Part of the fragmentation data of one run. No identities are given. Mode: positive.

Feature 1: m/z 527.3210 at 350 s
55.0545 (20), 59.0493 (21), 67.0543 (32), 71.0491 (9), 79.0541 (10), 81.0698 (17), 83.0854 (33), 89.0596 (18), 93.0697 (17), 95.0854 (100), 97.1011 (59), 99.0438 (9), 107.0854 (25), 109.1011 (32), 111.0802 (18), 119.0854 (9), 123.0804 (14), 125.0959 (94), 133.0860 (11), 135.0803 (12), 141.0909 (14), 143.1067 (17), 153.0908 (19), 155.1061 (9), 159.1019 (11), 171.1014 (13), 175.0966 (20), 185.1534 (74), 189.1119 (82), 227.1272 (37), 339.2166 (14), 355.2119 (17), 369.2265 (47), 385.2216 (30), 509.3103 (11), 527.3266 (90)

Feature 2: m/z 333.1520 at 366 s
105.0334 (12), 149.0595 (100), 150.0628 (17)

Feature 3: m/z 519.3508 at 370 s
86.0962 (1), 99.0439 (2), 105.0333 (3), 125.0958 (1), 149.0595 (36), 184.0732 (14), 193.0858 (6), 293.1016 (2), 337.1278 (2), 519.3501 (100)

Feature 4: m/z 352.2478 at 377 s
55.0545 (16), 57.0701 (23), 67.0543 (21), 69.0699 (14), 71.0855 (34), 81.0699 (45), 83.0852 (24), 85.1009 (19), 89.0596 (50), 93.0700 (23), 95.0854 (32), 97.1012 (15), 99.0805 (22), 105.0698 (17), 107.0854 (29), 109.1010 (24), 119.0856 (15), 121.1012 (28), 123.1166 (14), 125.0959 (25), 133.0859 (19), 135.1166 (20), 140.1434 (14), 149.0959 (14), 151.1116 (16), 154.1223 (19), 165.1275 (14), 195.1228 (35), 261.2215 (17), 292.2269 (44), 293.2096 (35), 310.2385 (24), 311.1264 (15), 334.2392 (15), 335.2810 (38), 352.2502 (100)

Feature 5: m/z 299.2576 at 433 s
55.0545 (25), 57.0337 (16), 57.0701 (55), 67.0543 (33), 69.0699 (87), 71.0491 (36), 71.0855 (38), 81.0698 (72), 83.0854 (98), 85.0647 (35), 93.0697 (16), 95.0854 (93), 97.1011 (100), 99.0803 (33), 107.0854 (17), 109.1011 (68), 111.1167 (46), 119.0854 (14), 121.1010 (25), 123.1167 (39), 125.0956 (13), 125.1322 (17), 133.1013 (18), 135.1166 (22), 137.1323 (15), 147.1165 (19), 149.1324 (22), 151.1480 (13), 161.1322 (19), 163.1479 (17), 175.1479 (15), 245.2257 (31), 253.2524 (15), 263.2368 (41), 281.2476 (18), 299.2597 (73)

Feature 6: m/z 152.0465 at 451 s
78.9986 (4), 88.0041 (36), 89.0017 (10), 97.0094 (12), 98.0071 (4), 100.0140 (7), 111.0200 (100), 112.0176 (29), 115.9638 (7), 117.9592 (2), 133.9744 (5), 138.9798 (4)

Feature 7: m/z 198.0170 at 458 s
69.0699 (3), 70.0280 (2), 73.0283 (3), 74.0963 (3), 74.9375 (6), 81.0698 (4), 83.0854 (2), 91.0541 (23), 92.9480 (3), 95.0491 (2), 95.0852 (2), 97.0647 (3), 99.0440 (2), 115.9640 (100), 125.0025 (2), 125.0593 (3), 133.1013 (2), 133.9745 (56), 139.0752 (2), 151.0386 (5), 156.9905 (53), 158.1536 (5), 179.0701 (3), 181.1012 (2)

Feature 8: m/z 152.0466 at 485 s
78.9986 (4), 88.0041 (36), 89.0017 (11), 97.0094 (6), 100.0140 (6), 111.0200 (100), 112.0176 (29), 115.9638 (7), 133.9744 (4), 138.9797 (4)

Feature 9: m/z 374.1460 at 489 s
57.0702 (2), 136.9742 (3), 162.9897 (3), 171.1377 (7), 178.9847 (4), 181.0003 (5), 195.0161 (3), 204.0165 (3), 204.9996 (8), 207.0159 (100), 208.0191 (4), 248.0424 (14), 333.1201 (39), 334.1232 (4), 374.1464 (7)

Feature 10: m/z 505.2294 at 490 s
57.0701 (5), 73.0283 (3), 162.9897 (5), 171.1377 (100), 172.1410 (7), 178.9847 (4), 181.0009 (7), 204.0166 (3), 205.0003 (3), 207.0159 (73), 208.0194 (3), 248.0425 (8), 259.0841 (3), 289.0939 (11), 307.1047 (7), 330.1205 (9), 333.1201 (58), 334.1237 (5), 335.0993 (3), 374.1465 (9), 505.2303 (33)

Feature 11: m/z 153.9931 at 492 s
79.9964 (4), 89.0018 (34), 90.0006 (8), 98.0072 (17), 99.0058 (4), 101.0109 (17), 110.0161 (3), 112.0178 (100), 113.0164 (28), 114.0163 (5), 114.0911 (3), 117.9593 (9), 121.0230 (2), 133.0321 (3), 135.9699 (6), 140.9753 (5)

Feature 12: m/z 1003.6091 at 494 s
179.0677 (5), 259.0343 (7), 315.0965 (19), 425.2867 (41), 426.2896 (4), 443.1810 (3), 471.1724 (4), 499.2428 (10), 527.2375 (11), 545.2479 (8), 601.3105 (100), 602.3143 (14)

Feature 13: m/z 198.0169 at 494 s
69.0700 (2), 74.9374 (6), 81.0698 (2), 83.0855 (2), 91.0541 (21), 92.9480 (3), 95.0854 (2), 115.9640 (100), 133.9745 (54), 151.0388 (4), 156.9905 (62), 158.1539 (4), 179.0703 (2)

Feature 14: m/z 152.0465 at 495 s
78.9986 (4), 88.0041 (34), 89.0017 (10), 97.0094 (4), 100.0140 (6), 111.0200 (100), 112.0176 (29), 115.9637 (7), 133.9743 (4), 138.9797 (4)

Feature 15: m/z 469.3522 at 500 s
55.0545 (24), 57.0702 (58), 59.0494 (8), 67.0543 (17), 69.0699 (27), 71.0855 (45), 79.0542 (5), 81.0698 (32), 83.0854 (100), 85.1011 (28), 89.0595 (9), 93.0697 (8), 95.0854 (39), 97.0648 (6), 97.1011 (41), 107.0855 (14), 109.1011 (24), 111.0804 (42), 121.1015 (5), 123.1171 (8), 125.0960 (35), 129.0905 (8), 133.0860 (5), 133.1012 (5), 135.0803 (6), 137.1325 (6), 157.0858 (19), 171.1013 (4), 175.0963 (57), 187.0573 (9), 189.1120 (32), 195.1015 (6), 213.1116 (15), 227.1272 (11), 239.2366 (5), 469.3557 (80)

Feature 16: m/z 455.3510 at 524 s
55.0545 (24), 57.0701 (48), 59.0493 (15), 67.0541 (16), 69.0698 (35), 71.0855 (37), 81.0699 (79), 83.0853 (38), 85.1011 (18), 95.0854 (100), 97.1011 (39), 107.0854 (23), 109.1012 (64), 121.1010 (25), 123.1166 (48), 125.0958 (25), 135.1167 (26), 137.1325 (94), 147.1168 (18), 149.1323 (23), 161.1322 (15), 171.1159 (16), 173.1323 (18), 177.1265 (17), 179.1792 (15), 185.1322 (14), 187.1480 (17), 191.1791 (20), 203.1434 (16), 215.1427 (27), 217.1579 (19), 237.1479 (23), 245.1892 (15), 377.3181 (26), 395.3302 (69), 437.3395 (33)

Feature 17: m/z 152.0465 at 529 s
78.9986 (3), 88.0040 (29), 89.0017 (8), 97.0094 (3), 100.0139 (5), 111.0199 (100), 112.0175 (30), 115.9637 (6), 133.9743 (3), 138.9797 (3)

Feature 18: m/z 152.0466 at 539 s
78.9986 (4), 88.0041 (30), 89.0017 (8), 97.0094 (3), 100.0140 (5), 111.0199 (100), 112.0176 (29), 115.9637 (6), 133.9743 (3), 138.9797 (3)

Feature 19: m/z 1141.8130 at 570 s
1141.2795 (1), 1141.8141 (100)

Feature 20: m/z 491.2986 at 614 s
199.1692 (18), 212.2620 (4), 229.1816 (4), 257.1493 (5), 283.2029 (4), 453.2869 (5), 491.2967 (100)

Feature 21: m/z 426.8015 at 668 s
64.9774 (4), 90.9766 (100), 101.0597 (10), 219.2374 (5), 266.9394 (5), 332.7780 (5), 363.9824 (5), 374.4306 (5)

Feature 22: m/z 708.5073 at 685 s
57.0701 (4), 59.0494 (4), 64.9773 (3), 175.9838 (2), 277.2101 (2), 383.1411 (20), 384.1387 (2), 439.2028 (49), 440.2070 (12), 495.2654 (100), 496.2689 (32), 551.3265 (41), 552.3322 (15), 607.3892 (32), 608.3957 (10), 663.4544 (32), 664.4573 (13)

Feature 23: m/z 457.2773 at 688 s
70.0819 (7), 71.0853 (2), 89.0598 (2), 245.1330 (2), 330.2275 (2), 457.2769 (100)

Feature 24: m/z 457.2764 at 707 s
90.9770 (1), 96.9418 (1), 148.1916 (1), 166.1934 (1), 252.9671 (1), 436.0629 (1), 457.2766 (100)

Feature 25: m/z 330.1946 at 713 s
91.9711 (1), 109.1015 (1), 110.0705 (1), 122.1129 (1), 123.9263 (1), 201.8854 (1), 207.1224 (1), 237.8936 (2), 242.8708 (1), 265.8878 (6), 288.1537 (6), 288.9040 (6), 330.1959 (100)

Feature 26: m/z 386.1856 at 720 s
87.0439 (4), 358.1909 (100), 359.1941 (14), 386.1833 (7)

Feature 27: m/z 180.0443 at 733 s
56.9650 (74), 57.9350 (3), 70.9417 (2), 72.9371 (5), 97.9912 (43), 98.9611 (7), 111.9682 (13), 113.9636 (23), 116.0018 (22), 116.9718 (100), 129.9788 (6), 131.9741 (12), 134.0123 (3), 139.0177 (8), 139.9648 (4), 139.9877 (82), 140.0681 (2), 147.0437 (3), 148.9617 (5), 152.9950 (2), 154.9899 (6), 156.9753 (2), 157.9736 (5), 171.9775 (4)

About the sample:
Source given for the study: built environment
Acquired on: Q Exactive
This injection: material: cloth surface swab; method: C18 positive ESI Q Exactive Plus; setting: office building; surface location: floor_addIfOfficeOrLab; extract: 50% ethanol
Title: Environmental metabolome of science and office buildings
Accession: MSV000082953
